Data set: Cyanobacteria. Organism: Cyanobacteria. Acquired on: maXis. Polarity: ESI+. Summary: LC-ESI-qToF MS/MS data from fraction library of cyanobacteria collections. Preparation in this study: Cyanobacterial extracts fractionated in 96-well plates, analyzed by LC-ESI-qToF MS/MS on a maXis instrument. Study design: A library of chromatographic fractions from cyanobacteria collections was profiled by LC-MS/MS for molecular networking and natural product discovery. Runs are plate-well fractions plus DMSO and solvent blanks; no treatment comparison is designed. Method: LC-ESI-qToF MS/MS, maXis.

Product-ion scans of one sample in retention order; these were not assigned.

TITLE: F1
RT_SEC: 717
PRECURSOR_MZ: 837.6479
835.4702/0.17
775.5295/0.63
770.8584/0.21
703.5259/0.21
702.8630/0.18
584.2549/0.37
583.2465/0.81
581.2845/0.18
581.2375/0.36
566.8925/0.17
498.8979/0.27
497.3221/0.17
341.2816/0.16
270.9815/0.32
226.9494/1.00
179.1170/0.21
175.1235/0.21
173.0744/0.66

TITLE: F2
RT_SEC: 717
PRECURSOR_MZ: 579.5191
577.4434/0.66
577.3677/1.00
576.4724/0.51
576.4293/0.65
500.5939/0.34
497.4073/0.30
430.9183/0.34
371.2507/0.34
285.2945/0.42
283.3180/0.44
282.3135/0.67
270.1133/0.31
269.2949/0.30
257.2683/0.39
254.2843/0.31
193.8855/0.30
137.0626/0.32
129.1128/0.35

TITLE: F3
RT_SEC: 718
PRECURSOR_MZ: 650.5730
648.4948/0.39
648.4293/0.68
647.5089/0.36
647.4280/1.00
645.3102/0.34
579.3915/0.52
515.1710/0.37
468.2131/0.37
438.2200/0.89
429.3302/0.37
411.3216/0.38
396.2167/0.41
379.1928/0.37
341.1964/0.37
339.1842/0.41
175.1050/0.33
158.9647/0.36
126.9424/0.33

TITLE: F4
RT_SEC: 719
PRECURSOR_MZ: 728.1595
687.4421/0.11
686.4395/0.47
685.4365/1.00

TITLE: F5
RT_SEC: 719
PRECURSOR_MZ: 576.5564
574.4425/1.00
573.4369/0.38
509.4001/0.38
402.6970/0.61
325.2108/0.39
313.1969/0.42
312.2642/0.46
284.2939/0.36
256.2672/0.39
248.1355/0.41
226.9503/0.39
215.1034/0.68
212.1065/0.37
199.9091/0.50
190.1273/0.37
157.1081/0.43
112.9169/0.46
111.0888/0.36

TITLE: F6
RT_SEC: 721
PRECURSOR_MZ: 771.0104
705.5355/0.19
703.4955/0.34
685.4301/0.20
634.8787/0.25
566.8906/0.41
523.3223/0.41
499.8949/0.19
498.9021/0.63
493.2770/0.44
430.9079/0.26
362.9253/0.55
263.1405/0.23
226.9503/1.00
158.9604/0.26
137.0980/0.24
129.0544/0.18
109.0824/0.30
108.0793/0.34

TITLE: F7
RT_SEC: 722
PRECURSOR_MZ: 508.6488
507.0839/0.98
505.5271/0.82
470.3452/0.80
455.4579/1.00
397.3341/0.76
371.1577/0.78
347.1549/0.89
308.0115/0.78
286.3060/0.74
284.2966/0.93
281.2938/0.96
257.2639/0.87
252.0302/0.85
238.1760/0.78
226.9535/0.83
182.1864/0.80
181.0653/0.91
169.1556/0.85

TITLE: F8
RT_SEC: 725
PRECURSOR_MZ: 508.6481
506.4547/0.47
505.9353/0.56
469.0925/0.72
465.4784/0.55
441.0849/0.52
439.2476/0.49
432.6648/0.57
316.8726/0.52
284.3510/1.00
273.0358/0.47
271.2037/0.59
256.3207/0.80
232.1881/0.52
204.1853/0.53
144.1716/0.57
135.0272/0.60
65.9480/0.61

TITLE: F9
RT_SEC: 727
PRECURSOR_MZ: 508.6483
506.7571/0.96
505.7903/0.77
493.4567/0.88
489.4586/0.68
480.2540/0.74
462.6976/0.63
439.3585/0.89
372.3572/0.70
371.3454/0.81
360.3596/0.95
307.0288/0.75
282.0376/0.67
275.1138/0.68
233.2449/0.65
232.2423/0.63
227.0591/1.00
169.0358/0.65
115.9995/0.67

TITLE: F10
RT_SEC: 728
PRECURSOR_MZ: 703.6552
701.7396/0.11
699.8524/0.11
699.8102/0.11
663.7681/0.67
607.6681/0.11
592.6643/0.23
591.6619/0.26
567.1581/0.30
551.5916/0.24
499.1349/0.29
495.4968/0.43
479.4822/0.11
439.4112/0.15
431.1156/1.00
367.3071/0.11
363.0963/0.61
227.0566/0.82
159.0363/0.24

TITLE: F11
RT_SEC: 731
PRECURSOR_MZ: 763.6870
761.7322/0.37
760.7394/0.47
699.6478/0.42
697.2408/0.37
510.4200/0.55
509.4173/0.53
497.4049/0.35
496.4101/0.49
495.4053/1.00
493.3878/0.34
492.6542/0.40
481.3772/0.36
381.3872/0.42
281.0329/0.43
230.9799/0.37
227.0000/0.64
160.0040/0.35
101.0396/0.32

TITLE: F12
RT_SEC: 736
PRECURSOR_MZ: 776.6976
773.7165/0.35
720.2106/0.33
707.9443/0.31
662.7433/0.44
641.0370/0.27
632.2524/0.26
542.0574/0.31
523.5593/0.81
493.5044/1.00
470.1343/0.26
432.1246/0.26
295.3557/0.28
244.2023/0.26
243.0403/0.29
218.2535/0.35
201.1799/0.30
161.0479/0.29
159.0340/0.33

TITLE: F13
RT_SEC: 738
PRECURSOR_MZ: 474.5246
472.4265/0.48
471.4665/0.69
471.4035/0.93
446.5367/0.77
366.8852/0.74
346.7656/0.67
339.2827/0.59
336.9879/0.62
334.3697/0.72
290.3361/0.72
226.9855/0.62
200.9844/0.61
183.2238/0.66
182.2191/1.00
149.1272/0.87
146.1455/0.95

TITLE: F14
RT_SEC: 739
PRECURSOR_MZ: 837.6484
835.7924/0.08
834.7628/0.10
702.9751/0.28
635.9970/0.13
634.9908/0.18
596.9492/0.08
584.3439/0.10
583.3508/0.62
581.3386/0.18
567.0350/0.12
566.9825/0.64
498.9820/0.08
430.9871/0.21
362.9908/0.17
329.0896/0.08
302.2557/0.08
226.9890/1.00
173.1044/0.12

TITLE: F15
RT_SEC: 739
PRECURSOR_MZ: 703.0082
700.6901/0.13
663.5794/0.24
637.5452/0.17
634.9865/0.17
592.4926/0.19
591.4841/0.20
566.9843/0.21
551.4080/0.22
498.9854/0.27
495.3451/0.14
493.9863/0.13
479.3393/0.17
430.9884/0.75
415.3891/0.18
362.9897/0.61
226.9892/1.00
158.9898/0.45
152.9320/0.14

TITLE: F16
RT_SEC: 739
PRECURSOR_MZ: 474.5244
472.9033/0.41
472.5579/0.82
472.4014/0.51
471.4761/0.40
471.4132/1.00
444.5002/0.32
444.3534/0.47
433.0356/0.32
404.9854/0.35
271.0284/0.43
239.2544/0.31
230.1985/0.33
226.9883/0.40
201.0196/0.41
192.9139/0.31
182.2270/0.42
139.0388/0.33

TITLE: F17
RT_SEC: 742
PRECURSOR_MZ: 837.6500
835.8082/0.15
775.6512/0.24
702.9801/0.68
634.9844/0.21
585.3479/0.16
584.3679/0.21
583.3495/0.68
581.3351/0.21
566.9849/0.64
559.3373/0.17
557.3336/0.25
539.3193/0.20
430.9881/0.35
362.9854/0.34
329.0846/0.15
227.9842/0.17
226.9883/1.00
158.9917/0.38

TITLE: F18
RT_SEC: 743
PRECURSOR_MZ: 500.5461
497.6620/0.06
497.4871/0.05
479.9976/0.04
362.9875/0.36
294.9818/0.11
228.0013/0.08
226.9884/1.00
175.8939/0.04
158.9883/0.14

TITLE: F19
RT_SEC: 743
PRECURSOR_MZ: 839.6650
837.6130/1.00
836.8026/0.11
835.7311/0.11
777.6700/0.14
775.6663/0.11
702.9941/0.14
617.6040/0.12
585.3492/0.13
584.3513/0.10
583.3517/0.65
581.3332/0.23
566.9855/0.19
430.9840/0.22
362.9862/0.16
301.2568/0.11
239.2760/0.11
226.9881/0.48
158.9874/0.11

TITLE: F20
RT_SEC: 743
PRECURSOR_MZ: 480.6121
478.8689/0.17
477.4699/0.19
469.6670/0.17
447.5102/0.36
446.5086/0.55
445.3566/0.22
359.3241/0.16
263.2849/0.16
256.3039/0.17
228.2721/0.19
183.2267/0.20
182.2187/1.00
174.2218/0.16
171.2007/0.19
152.0815/0.19
144.1637/0.20
143.0261/0.19
109.1194/0.19

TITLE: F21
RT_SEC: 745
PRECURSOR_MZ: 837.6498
775.8104/0.15
771.1251/0.19
703.1032/0.40
635.0925/0.32
585.4655/0.18
584.4560/0.26
583.4501/1.00
582.4437/0.16
581.4370/0.29
567.0805/0.59
499.0756/0.18
431.0621/0.19
407.3654/0.14
363.0479/0.52
301.3147/0.20
227.0284/0.98
221.1596/0.16
173.1343/0.20

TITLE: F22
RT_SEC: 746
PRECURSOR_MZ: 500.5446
498.4686/0.09
498.0021/0.08
497.7456/0.13
445.7724/0.09
433.0427/0.08
365.0864/0.08
363.0487/0.19
354.7474/0.09
320.9666/0.07
297.0350/0.07
295.0379/0.20
263.2229/0.09
229.0309/0.09
228.0309/0.11
227.0261/1.00
159.0180/0.29
152.1834/0.09
91.0056/0.07

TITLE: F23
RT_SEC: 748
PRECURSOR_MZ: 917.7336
899.8245/0.31
650.6609/0.19
610.4862/0.19
609.4791/0.44
608.4612/0.30
592.4655/0.49
591.4578/1.00
566.4451/0.21
549.4456/0.23
548.4137/0.19
536.4191/0.19
532.4149/0.18
531.4149/0.46
518.4070/0.42
503.4040/0.21
476.4145/0.20
448.3748/0.25
431.0579/0.24

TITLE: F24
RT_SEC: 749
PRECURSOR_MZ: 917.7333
915.8350/0.10
899.8326/0.10
610.4802/0.12
609.4730/0.40
608.4597/0.18
592.4595/0.28
591.4572/1.00
559.4192/0.08
549.4343/0.15
548.4338/0.09
536.4152/0.10
532.4197/0.08
520.4236/0.11
518.4098/0.07
515.4102/0.07
477.4176/0.12
448.3799/0.09
227.0267/0.19

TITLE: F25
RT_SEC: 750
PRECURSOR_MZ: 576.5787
574.5977/0.73
573.8098/0.36
544.0135/0.53
541.7272/0.58
536.7595/0.45
519.5999/0.38
497.3080/0.36
439.2977/1.00
413.8613/0.36
336.3513/0.41
334.3513/0.38
323.7390/0.44
263.2480/0.35
256.0190/0.42
227.0241/0.46
175.2085/0.37
137.1765/0.42
108.0010/0.37
